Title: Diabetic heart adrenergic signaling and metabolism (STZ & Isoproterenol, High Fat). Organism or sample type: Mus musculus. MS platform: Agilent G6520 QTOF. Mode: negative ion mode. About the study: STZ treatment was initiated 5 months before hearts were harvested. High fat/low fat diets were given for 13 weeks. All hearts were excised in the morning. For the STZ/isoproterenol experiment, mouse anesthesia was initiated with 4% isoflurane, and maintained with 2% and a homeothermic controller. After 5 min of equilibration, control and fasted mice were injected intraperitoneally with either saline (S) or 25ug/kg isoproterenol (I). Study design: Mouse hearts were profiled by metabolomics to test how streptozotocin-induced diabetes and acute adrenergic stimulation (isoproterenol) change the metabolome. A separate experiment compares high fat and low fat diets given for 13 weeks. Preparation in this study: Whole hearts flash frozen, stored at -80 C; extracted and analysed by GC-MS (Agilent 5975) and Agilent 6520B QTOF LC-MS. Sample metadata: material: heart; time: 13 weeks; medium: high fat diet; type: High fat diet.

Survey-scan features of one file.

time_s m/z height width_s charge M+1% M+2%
656 182.048 1.0e3 10 - - -
656 503.160 9.3e2 19 - - -
657 174.013 3.1e3 7 - - -
657 137.033 1.5e3 7 - - -
657 983.550 1.1e3 9 - - -
657 168.074 9.2e2 12 - - -
658 150.019 2.4e3 8 - - -
658 258.075 2.1e3 8 - - -
658 116.032 1.0e3 13 - - -
659 303.226 1.1e3 39 - - -
659 878.573 1.0e3 10 1 57 -
659 302.052 9.5e2 17 - - -
660 120.036 9.7e2 31 - - -
661 201.053 2.7e3 8 - - -
661 160.059 2.1e3 8 - - -
661 176.041 1.7e3 45 - - -
661 419.089 1.1e3 10 - - -
662 300.100 2.8e3 10 - - -
662 304.061 2.4e3 12 1 22 -
662 400.048 2.3e3 12 - - -
662 334.018 1.2e3 9 - - -
662 679.261 9.6e2 8 1 62 -
662 219.234 8.6e2 11 - - -
662 320.019 8.2e2 6 - - -
663 437.197 4.2e3 5 - - -
663 444.196 3.8e3 9 - - -
663 548.168 3.5e3 8 - - -
663 298.036 2.9e3 11 - - -
663 315.118 2.5e3 11 - - -
663 225.088 1.9e3 10 - - -
663 451.169 1.9e3 11 - - -
663 420.092 1.8e3 10 - - -
663 262.062 1.7e3 12 - - -
663 373.120 1.4e3 11 - - -
663 355.996 9.6e2 10 - - -
664 239.110 2.8e3 20 - - -
664 558.352 1.8e3 12 1 37 -
664 243.099 1.1e3 12 - - -
664 300.028 1.1e3 8 - - -
664 609.132 9.1e2 9 - - -
